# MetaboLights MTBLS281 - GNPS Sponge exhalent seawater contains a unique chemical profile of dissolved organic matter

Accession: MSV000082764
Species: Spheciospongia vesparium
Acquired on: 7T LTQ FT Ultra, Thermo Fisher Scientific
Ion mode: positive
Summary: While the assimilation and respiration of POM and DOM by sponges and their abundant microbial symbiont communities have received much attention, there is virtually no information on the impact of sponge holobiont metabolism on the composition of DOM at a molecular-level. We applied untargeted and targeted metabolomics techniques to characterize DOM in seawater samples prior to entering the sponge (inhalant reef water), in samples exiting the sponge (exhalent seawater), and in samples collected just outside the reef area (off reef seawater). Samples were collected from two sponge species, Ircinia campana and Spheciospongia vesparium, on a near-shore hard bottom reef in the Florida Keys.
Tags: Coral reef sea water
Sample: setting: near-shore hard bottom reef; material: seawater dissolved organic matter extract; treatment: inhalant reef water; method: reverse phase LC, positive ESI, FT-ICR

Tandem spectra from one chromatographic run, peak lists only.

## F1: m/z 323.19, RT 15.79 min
305.084 (100)
287.120 (16)
263.138 (14)
277.079 (12)
259.189 (7)
308.237 (7)
295.273 (6)
235.232 (4)
291.124 (4)
269.055 (3)
225.060 (3)
278.191 (3)
281.292 (3)
306.109 (3)
245.171 (3)
198.909 (2)
247.261 (2)
261.165 (2)
265.250 (2)
290.086 (2)

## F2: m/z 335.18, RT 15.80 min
317.102 (100)
299.133 (33)
289.096 (18)
281.176 (8)
271.214 (7)
291.126 (6)
208.094 (5)
275.005 (5)
273.223 (5)
229.096 (4)
207.102 (4)
279.235 (3)
318.077 (3)
307.228 (2)
290.202 (2)
243.160 (2)
136.972 (2)

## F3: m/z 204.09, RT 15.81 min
185.927 (100)
125.947 (49)
167.923 (36)
138.033 (10)
176.066 (6)
144.025 (4)
161.935 (3)

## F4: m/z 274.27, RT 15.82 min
256.131 (100)
232.220 (13)
228.081 (12)
257.068 (12)
230.113 (9)
246.066 (8)
229.026 (7)
259.093 (6)
215.168 (5)
247.168 (5)
214.148 (4)
87.961 (4)
258.155 (4)
102.036 (3)
195.860 (3)
164.963 (3)
242.261 (3)
171.807 (3)
178.084 (3)
243.239 (2)
238.165 (2)
202.066 (2)

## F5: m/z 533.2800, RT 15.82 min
515.145 (100)
497.219 (15)
487.131 (13)
405.302 (10)
469.076 (9)
516.190 (9)
473.261 (5)
470.174 (4)
496.248 (4)
491.791 (4)
505.052 (3)
479.319 (3)
525.237 (3)
514.380 (3)
418.933 (3)
443.267 (2)
226.987 (2)
524.618 (2)
475.168 (2)
373.140 (2)

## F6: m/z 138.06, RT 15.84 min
95.914 (100)
96.952 (26)
109.927 (24)
119.977 (14)
120.996 (9)
82.043 (7)
69.033 (4)

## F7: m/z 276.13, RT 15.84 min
258.062 (100)
259.182 (24)
248.021 (19)
234.132 (17)
232.050 (13)
257.118 (11)
230.199 (11)
240.104 (10)
231.047 (9)
191.959 (9)
244.154 (8)
201.092 (8)
204.247 (8)
234.981 (8)
205.987 (7)
249.083 (5)
216.161 (5)
261.083 (5)
202.010 (5)
212.063 (4)
175.124 (4)
218.006 (4)

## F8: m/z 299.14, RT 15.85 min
281.125 (100)
150.016 (46)
162.061 (38)
257.120 (31)
253.209 (19)
271.215 (18)
282.170 (15)
239.113 (10)
255.175 (9)
229.228 (8)
263.112 (6)
138.041 (6)
256.198 (5)
110.069 (5)
237.138 (5)
254.103 (5)
240.183 (5)
173.193 (4)
211.206 (4)
225.068 (4)
235.065 (4)
183.195 (3)

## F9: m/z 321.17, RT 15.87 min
303.028 (100)
285.133 (17)
275.106 (11)
293.177 (8)
261.173 (6)
256.978 (5)
243.188 (4)
277.035 (4)
304.069 (2)
219.196 (2)
279.077 (2)
291.102 (2)

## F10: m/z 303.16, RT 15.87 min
285.123 (100)
257.149 (20)
267.118 (11)
275.142 (10)
243.253 (8)
261.208 (7)
229.151 (5)
271.297 (4)
247.266 (4)
187.159 (4)
238.986 (4)
245.058 (3)
286.129 (3)
221.267 (3)
259.249 (3)
231.163 (3)
175.177 (3)
284.192 (3)
241.091 (3)
217.042 (3)
225.244 (3)
215.064 (2)

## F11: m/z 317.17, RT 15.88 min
299.060 (100)
281.122 (11)
289.133 (10)
273.208 (9)
271.069 (9)
300.103 (6)
253.252 (4)
257.181 (4)
262.991 (4)
239.068 (4)
275.140 (3)
259.039 (3)
213.125 (3)
285.159 (3)
255.264 (3)
219.225 (2)
211.195 (2)
189.997 (2)
197.172 (2)

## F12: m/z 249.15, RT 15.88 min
231.048 (100)
203.098 (21)
189.067 (13)
213.041 (11)
221.100 (9)
205.202 (8)
207.069 (8)
175.042 (6)
185.032 (6)
186.999 (5)
191.102 (3)
193.204 (3)
160.978 (3)
158.976 (3)
165.060 (2)
171.022 (2)
149.024 (2)
232.077 (2)
230.252 (2)

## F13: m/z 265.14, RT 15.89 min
247.045 (100)
219.132 (21)
205.065 (12)
181.112 (8)
229.161 (6)
237.198 (5)
223.198 (5)
248.054 (3)
220.270 (3)
207.119 (3)
177.218 (3)
201.103 (3)
209.072 (3)
191.035 (3)
220.951 (3)
185.106 (2)
187.191 (2)
233.093 (2)

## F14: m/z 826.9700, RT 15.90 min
809.014 (100)
808.178 (37)
699.265 (36)
790.540 (25)
781.634 (23)
745.721 (20)
726.992 (14)
496.211 (13)
755.301 (12)
515.954 (12)
764.963 (10)
631.437 (10)
773.002 (10)
791.162 (10)
686.145 (10)
772.147 (9)
672.245 (9)
739.055 (9)
634.137 (9)
782.392 (9)
738.016 (9)
687.183 (8)

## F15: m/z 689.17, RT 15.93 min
671.158 (100)
670.195 (56)
653.076 (36)
652.094 (13)
644.028 (8)
627.204 (8)
643.424 (8)
628.128 (8)
645.228 (7)
625.271 (7)
624.419 (6)
285.001 (6)
369.402 (5)
442.785 (5)
583.233 (5)
513.350 (5)
629.559 (5)
672.391 (4)
634.847 (4)
264.139 (4)
560.988 (4)
573.268 (4)

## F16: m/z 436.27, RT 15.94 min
418.183 (100)
347.119 (35)
418.998 (34)
391.162 (34)
373.116 (15)
400.129 (15)
417.274 (14)
345.132 (10)
400.983 (8)
393.145 (7)
395.136 (5)
392.123 (5)
363.129 (4)
308.227 (4)
408.249 (4)
409.068 (4)
404.054 (3)
259.209 (3)
362.342 (3)
367.160 (3)
246.980 (3)
389.163 (3)

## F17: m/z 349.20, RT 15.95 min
331.111 (100)
313.093 (13)
331.939 (11)
303.042 (10)
289.117 (7)
285.220 (6)
304.080 (5)
292.923 (5)
321.208 (4)
287.246 (4)
222.123 (4)
295.194 (4)
305.132 (4)
271.306 (3)
275.110 (3)
330.122 (3)
189.092 (3)
221.120 (3)
307.316 (2)
167.070 (2)
319.217 (2)

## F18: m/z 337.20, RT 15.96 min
319.032 (100)
235.155 (30)
301.130 (17)
291.143 (17)
305.237 (9)
273.186 (8)
320.198 (7)
275.179 (5)
293.020 (4)
292.233 (4)
249.205 (4)
263.132 (4)
260.996 (4)
207.133 (3)
151.170 (3)
277.073 (3)
251.185 (3)
262.246 (3)
191.220 (3)
309.142 (3)
210.139 (3)
258.983 (2)

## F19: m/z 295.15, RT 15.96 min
277.063 (100)
249.108 (17)
259.131 (15)
267.058 (13)
235.225 (8)
276.228 (8)
263.127 (5)
236.979 (5)
253.245 (4)
251.197 (4)
278.132 (4)
217.155 (4)
252.051 (4)
250.053 (4)
209.179 (4)
239.140 (3)
155.012 (3)
223.225 (3)
231.090 (3)
167.027 (3)
236.206 (2)
164.970 (2)

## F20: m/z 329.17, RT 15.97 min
311.054 (100)
283.110 (28)
293.089 (12)
285.049 (11)
269.249 (11)
300.998 (9)
249.153 (7)
265.099 (6)
297.184 (5)
243.013 (5)
175.228 (4)
229.191 (4)
284.168 (4)
287.120 (4)
267.134 (4)
255.192 (4)
251.129 (3)
299.003 (3)
239.030 (3)
273.242 (3)
312.049 (3)
271.171 (2)

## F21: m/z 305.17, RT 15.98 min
287.093 (100)
259.066 (14)
269.090 (13)
277.147 (8)
245.098 (7)
247.038 (6)
263.223 (6)
204.993 (6)
286.126 (4)
203.106 (4)
241.112 (4)
231.105 (4)
217.066 (3)
227.210 (3)
189.061 (3)
273.116 (3)
221.159 (3)
213.148 (3)
259.963 (2)
261.223 (2)

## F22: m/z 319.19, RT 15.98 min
301.072 (100)
283.060 (16)
273.061 (14)
259.065 (9)
255.194 (8)
225.099 (5)
291.119 (5)
286.942 (4)
213.070 (4)
265.229 (4)
205.092 (3)
245.210 (3)
257.130 (3)
263.066 (3)
275.208 (3)
301.940 (3)
277.095 (2)
247.201 (2)
174.990 (2)

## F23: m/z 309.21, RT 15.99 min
291.105 (100)
263.070 (17)
273.053 (16)
291.986 (6)
248.948 (6)
281.062 (5)
267.085 (5)
290.119 (4)
203.109 (3)
277.104 (3)
264.189 (3)
245.120 (3)
231.168 (3)
246.035 (2)
221.205 (2)

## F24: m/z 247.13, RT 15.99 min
229.023 (100)
201.026 (24)
187.178 (13)
219.124 (12)
230.103 (9)
204.986 (8)
203.075 (8)
185.105 (7)
188.964 (6)
211.052 (6)
160.995 (5)
183.164 (4)
191.115 (4)
173.167 (4)
174.951 (4)
176.981 (3)
168.983 (2)
232.193 (2)
123.869 (2)

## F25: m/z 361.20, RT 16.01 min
343.097 (100)
315.094 (26)
325.156 (13)
301.310 (12)
342.258 (8)
296.995 (7)
333.258 (6)
329.111 (6)
317.145 (5)
344.125 (4)
316.138 (4)
319.240 (4)
303.103 (4)
283.283 (3)
346.055 (3)
261.216 (3)
233.205 (2)
247.117 (2)
332.168 (2)
318.222 (2)
197.110 (2)

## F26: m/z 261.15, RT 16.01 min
243.095 (100)
201.038 (25)
219.095 (19)
215.068 (18)
233.268 (14)
187.177 (9)
217.081 (8)
225.065 (7)
205.078 (7)
173.155 (6)
244.050 (5)
197.157 (5)
183.100 (5)
191.133 (5)
246.011 (4)
161.177 (4)
177.035 (3)
149.080 (3)
202.100 (3)
218.189 (3)
189.071 (2)
247.291 (2)

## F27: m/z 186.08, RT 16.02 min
168.042 (100)
143.994 (26)
125.990 (19)
137.998 (10)
158.198 (7)
140.131 (7)
127.006 (7)
169.119 (5)
60.021 (4)
124.005 (3)
141.942 (3)
98.030 (3)
157.172 (2)
149.976 (2)

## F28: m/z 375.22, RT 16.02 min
357.153 (100)
339.183 (21)
329.109 (13)
358.125 (11)
328.314 (8)
356.187 (7)
347.185 (6)
315.232 (6)
331.228 (5)
330.115 (4)
313.186 (4)
311.174 (4)
343.108 (3)
247.093 (3)
321.349 (3)
333.146 (3)
248.079 (3)
314.187 (3)
316.129 (2)
295.076 (2)
346.070 (2)
340.210 (2)

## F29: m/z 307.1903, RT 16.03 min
289.112 (100)
271.124 (20)
261.089 (11)
247.093 (8)
290.147 (7)
279.243 (6)
249.191 (5)
243.149 (5)
262.151 (5)
275.056 (4)
263.124 (3)
288.132 (3)
265.210 (3)
232.972 (3)
229.071 (2)
246.260 (2)
251.260 (2)
245.287 (2)
253.311 (2)
189.075 (2)

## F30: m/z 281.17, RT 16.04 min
263.092 (100)
245.094 (15)
235.224 (15)
221.116 (12)
253.110 (7)
239.162 (5)
266.144 (5)
217.078 (4)
237.146 (4)
225.220 (4)
266.729 (4)
249.170 (3)
211.161 (3)
223.093 (3)
207.033 (3)
177.049 (2)
199.165 (2)
264.134 (2)
236.073 (2)
193.165 (2)
202.935 (2)

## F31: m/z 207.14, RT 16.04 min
189.072 (100)
150.979 (80)
165.053 (61)
179.082 (21)
146.972 (19)
111.042 (18)
161.011 (15)
149.053 (14)
94.902 (10)
170.964 (9)
163.117 (8)
109.066 (8)
122.990 (7)
120.995 (6)
134.992 (5)
190.177 (5)
118.991 (4)
136.897 (4)
106.959 (4)
132.995 (4)
131.065 (4)

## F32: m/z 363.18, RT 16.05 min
345.089 (100)
327.126 (18)
317.054 (15)
344.231 (15)
346.133 (9)
318.246 (6)
299.231 (6)
303.112 (6)
319.225 (6)
330.963 (4)
335.179 (4)
309.274 (4)
290.079 (3)
235.161 (3)
285.146 (3)
281.213 (3)
354.033 (2)
321.191 (2)
297.957 (2)
307.118 (2)

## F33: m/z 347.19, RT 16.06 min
329.132 (100)
311.099 (12)
301.153 (12)
283.081 (6)
287.089 (6)
330.150 (4)
293.294 (4)
249.226 (3)
285.235 (3)
273.034 (3)
289.115 (3)
265.164 (3)
305.171 (3)
303.095 (3)
255.179 (3)
319.316 (3)
315.240 (3)
328.195 (2)
241.272 (2)

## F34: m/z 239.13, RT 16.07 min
221.050 (100)
162.999 (50)
179.053 (11)
193.088 (11)
211.091 (10)
203.072 (8)
222.013 (7)
195.118 (5)
133.099 (4)
181.074 (4)
207.142 (3)
169.135 (3)
196.787 (2)
151.177 (2)
135.104 (2)

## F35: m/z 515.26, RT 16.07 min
497.166 (100)
479.086 (24)
469.061 (16)
498.102 (14)
471.258 (6)
387.962 (5)
496.576 (4)
470.326 (4)
443.194 (4)
453.235 (3)
359.257 (3)
461.355 (3)
277.266 (3)
437.104 (3)
387.194 (3)
439.382 (3)
419.206 (3)
455.117 (2)
331.156 (2)
482.749 (2)

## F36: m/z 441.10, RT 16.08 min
423.178 (100)
422.177 (37)
405.050 (21)
395.175 (14)
397.187 (10)
376.942 (9)
396.085 (9)
424.019 (7)
359.355 (5)
378.389 (5)
404.147 (5)
413.263 (5)
408.461 (4)
398.338 (4)
380.030 (4)
265.146 (4)
381.312 (4)
317.149 (4)
379.296 (3)
367.295 (3)
399.173 (3)
363.225 (3)

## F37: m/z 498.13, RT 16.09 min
452.970 (100)
480.174 (67)
479.284 (43)
462.145 (19)
481.042 (10)
416.965 (9)
454.331 (8)
452.169 (8)
463.000 (6)
466.024 (5)
425.110 (4)
435.354 (4)
451.306 (4)
469.245 (4)
295.319 (4)
393.168 (4)
461.196 (4)
376.119 (4)
421.198 (3)
371.417 (3)
372.448 (3)
399.460 (3)

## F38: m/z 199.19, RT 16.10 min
181.020 (100)
171.106 (39)
157.047 (22)
139.091 (16)
157.990 (14)
153.995 (12)
82.985 (12)
83.948 (12)
93.974 (11)
111.104 (10)
182.164 (10)
143.098 (9)
68.980 (9)
93.121 (8)
96.906 (8)
107.028 (8)
98.083 (8)
163.120 (8)
99.935 (7)
135.108 (7)
115.150 (6)
108.044 (6)

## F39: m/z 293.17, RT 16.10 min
275.105 (100)
247.116 (17)
219.079 (16)
256.993 (11)
233.010 (9)
265.155 (8)
249.064 (7)
251.192 (5)
220.205 (4)
261.012 (4)
231.016 (4)
215.144 (4)
274.124 (4)
276.057 (3)
229.104 (3)
193.070 (3)
194.940 (3)
164.908 (3)
216.945 (3)
207.165 (2)
180.886 (2)
213.033 (2)

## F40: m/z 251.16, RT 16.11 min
233.105 (100)
205.062 (25)
191.127 (15)
215.080 (9)
209.009 (7)
123.002 (7)
223.075 (7)
195.236 (6)
177.017 (6)
187.083 (6)
163.049 (5)
219.129 (4)
150.943 (4)
234.109 (3)
146.913 (3)
175.091 (3)
159.030 (3)
230.012 (2)
120.969 (2)
173.153 (2)

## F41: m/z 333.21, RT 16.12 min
315.112 (100)
297.005 (18)
287.085 (12)
273.181 (9)
305.078 (8)
269.334 (6)
289.155 (5)
279.175 (4)
316.115 (4)
255.168 (4)
227.205 (4)
259.112 (3)
257.251 (3)
271.008 (3)
290.238 (3)
231.148 (3)
301.061 (3)
274.943 (3)
288.114 (2)
215.102 (2)
251.019 (2)

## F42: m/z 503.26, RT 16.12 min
485.098 (100)
467.238 (26)
457.214 (14)
375.096 (10)
439.066 (7)
486.166 (5)
441.466 (5)
459.285 (5)
449.134 (5)
375.874 (5)
358.263 (4)
443.271 (4)
458.183 (4)
345.296 (3)
403.264 (3)
281.279 (3)
415.279 (3)
363.145 (3)
419.287 (3)
411.381 (3)
440.388 (3)
325.286 (3)

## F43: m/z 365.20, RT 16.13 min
347.069 (100)
329.200 (22)
319.097 (16)
346.214 (11)
305.150 (10)
348.012 (9)
247.085 (8)
301.092 (7)
303.131 (6)
320.127 (5)
307.091 (3)
219.208 (3)
249.066 (3)
337.126 (3)
202.940 (3)
330.164 (3)
273.173 (2)
321.254 (2)
322.261 (2)
279.102 (2)
323.185 (2)
227.128 (2)

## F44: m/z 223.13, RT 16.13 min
205.088 (100)
177.091 (25)
163.037 (18)
195.075 (17)
139.075 (13)
181.078 (9)
206.129 (7)
149.066 (6)
187.209 (6)
165.105 (6)
167.017 (4)
159.049 (4)
191.055 (4)
179.223 (4)
135.048 (4)
164.108 (4)
85.069 (3)
207.987 (3)
151.147 (2)
123.160 (2)
194.124 (2)
139.965 (2)

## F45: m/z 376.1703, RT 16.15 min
312.207 (100)
358.066 (23)
357.127 (10)
121.964 (8)
331.154 (5)
359.142 (5)
329.175 (2)
255.194 (2)
330.108 (2)

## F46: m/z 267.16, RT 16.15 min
249.047 (100)
231.124 (16)
239.018 (16)
221.124 (13)
207.177 (8)
225.077 (6)
203.124 (6)
179.058 (5)
205.181 (5)
197.138 (5)
177.077 (5)
223.152 (4)
249.883 (4)
193.181 (4)
211.071 (4)
195.001 (3)
165.097 (3)
161.201 (2)
175.017 (2)
189.032 (2)
169.137 (2)
213.190 (2)

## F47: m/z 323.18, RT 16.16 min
305.134 (100)
277.111 (21)
287.181 (18)
262.997 (10)
291.079 (10)
259.180 (9)
306.155 (8)
295.175 (5)
279.322 (5)
281.085 (4)
249.119 (4)
247.061 (3)
195.101 (3)
235.094 (3)
234.171 (3)
207.095 (3)
221.068 (2)
293.124 (2)
217.182 (2)
228.982 (2)
211.088 (2)
223.257 (2)

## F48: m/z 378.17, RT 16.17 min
314.199 (100)
313.162 (43)
360.124 (31)
359.140 (27)
312.201 (17)
122.045 (10)
361.103 (10)
333.058 (9)
331.257 (4)
341.159 (4)
332.116 (3)
342.157 (3)
258.073 (2)
296.255 (2)
285.981 (2)

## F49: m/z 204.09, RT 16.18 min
185.954 (100)
125.925 (62)
167.961 (34)
137.932 (11)
144.008 (8)
175.951 (7)
161.855 (4)
161.013 (3)
160.098 (2)
158.129 (2)

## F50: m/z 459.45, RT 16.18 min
441.119 (100)
442.091 (32)
423.183 (27)
413.234 (17)
414.146 (11)
415.196 (10)
397.263 (10)
332.130 (9)
330.953 (9)
377.320 (7)
353.078 (6)
325.257 (6)
396.225 (5)
395.186 (5)
431.103 (5)
373.295 (5)
416.347 (5)
443.103 (4)
371.191 (4)
315.188 (4)
351.241 (4)
399.353 (4)

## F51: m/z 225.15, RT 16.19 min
207.067 (100)
183.022 (12)
179.161 (10)
167.117 (9)
197.012 (8)
189.006 (7)
181.031 (6)
164.988 (5)
208.070 (5)
160.972 (4)
184.017 (4)
109.018 (3)
163.013 (3)
165.979 (3)
193.225 (2)
210.040 (2)
148.967 (2)
151.000 (2)

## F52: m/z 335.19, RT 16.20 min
317.033 (100)
299.089 (19)
289.035 (14)
307.170 (8)
271.141 (7)
275.048 (6)
290.179 (5)
317.959 (5)
291.120 (4)
281.194 (4)
207.169 (3)
223.170 (3)
261.224 (3)
316.224 (3)
273.036 (3)
229.105 (2)
263.180 (2)
248.057 (2)
293.129 (2)

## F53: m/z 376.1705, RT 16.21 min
312.121 (100)
313.213 (31)
359.118 (28)
358.145 (15)
121.947 (10)
331.153 (6)
341.072 (4)
254.889 (2)
360.017 (2)

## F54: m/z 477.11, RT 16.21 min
459.095 (100)
458.245 (38)
441.086 (27)
431.157 (21)
413.080 (16)
432.206 (10)
433.208 (7)
440.204 (7)
430.285 (5)
423.158 (5)
460.002 (5)
414.226 (4)
416.286 (4)
415.345 (4)
385.155 (4)
331.095 (4)
457.700 (4)
305.090 (3)
449.230 (3)
419.206 (3)
394.880 (3)
349.171 (2)

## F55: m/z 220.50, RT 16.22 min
202.046 (100)
203.044 (79)
192.121 (26)
179.041 (24)
193.182 (21)
177.196 (18)
178.146 (17)
175.055 (15)
204.073 (15)
161.140 (11)
204.957 (10)
174.028 (8)
165.085 (6)
206.174 (6)
147.068 (5)
148.037 (5)
191.148 (5)
162.994 (4)
135.979 (4)
164.135 (4)
107.109 (4)
142.031 (4)

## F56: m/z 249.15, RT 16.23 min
230.959 (100)
203.056 (26)
221.136 (8)
185.047 (7)
207.134 (7)
175.180 (5)
213.114 (5)
189.160 (5)
187.092 (5)
205.122 (5)
193.075 (4)
147.112 (3)
159.052 (3)
190.940 (3)
164.987 (2)
232.095 (2)
133.147 (2)

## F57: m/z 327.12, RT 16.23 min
309.049 (100)
281.085 (85)
221.021 (18)
291.138 (10)
246.940 (10)
267.029 (9)
262.986 (7)
235.068 (6)
299.187 (6)
237.066 (5)
283.070 (5)
229.200 (5)
249.100 (4)
310.153 (3)
265.050 (3)
270.113 (3)
285.217 (3)
253.310 (2)
225.177 (2)
282.035 (2)

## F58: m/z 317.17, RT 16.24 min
299.069 (100)
281.107 (18)
271.207 (16)
284.995 (15)
215.082 (12)
317.171 (9)
219.167 (7)
239.138 (7)
253.159 (6)
289.218 (6)
272.951 (5)
257.192 (5)
201.095 (5)
300.209 (4)
261.055 (4)
211.065 (4)
235.119 (4)
287.204 (3)
227.104 (3)
161.089 (3)
229.030 (3)
267.210 (3)

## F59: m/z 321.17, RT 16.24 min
303.136 (100)
285.141 (23)
275.039 (18)
293.040 (10)
289.191 (8)
257.228 (7)
260.945 (6)
263.178 (5)
277.231 (5)
279.120 (4)
304.088 (4)
243.119 (4)
247.235 (4)
249.077 (4)
259.170 (3)
193.123 (2)
193.993 (2)
215.141 (2)
289.989 (2)
173.016 (2)

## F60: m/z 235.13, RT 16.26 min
217.050 (100)
206.990 (57)
189.073 (39)
179.061 (34)
145.137 (28)
175.048 (27)
193.065 (23)
105.002 (11)
146.925 (9)
218.032 (8)
199.090 (8)
177.113 (6)
190.971 (5)
165.089 (5)
160.980 (5)
173.049 (4)
203.107 (4)
123.077 (3)
151.047 (3)
205.189 (3)
170.919 (3)
159.135 (2)

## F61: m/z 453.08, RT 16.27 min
434.999 (100)
416.985 (47)
289.100 (22)
434.115 (19)
407.119 (11)
389.099 (6)
436.058 (6)
371.248 (4)
393.163 (4)
408.166 (4)
307.096 (3)
409.242 (3)
253.122 (2)
390.449 (2)
370.369 (2)
391.106 (2)
422.663 (2)

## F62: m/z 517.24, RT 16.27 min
499.121 (100)
481.157 (31)
389.347 (12)
470.997 (11)
471.564 (9)
473.305 (6)
390.137 (6)
454.299 (6)
457.203 (4)
453.220 (4)
427.140 (4)
245.157 (3)
498.032 (3)
385.278 (3)
489.144 (3)
480.425 (3)
371.113 (3)
476.001 (3)
455.200 (3)
500.293 (2)
459.309 (2)
417.232 (2)

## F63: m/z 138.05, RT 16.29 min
95.966 (100)
109.933 (28)
120.097 (16)
106.872 (3)
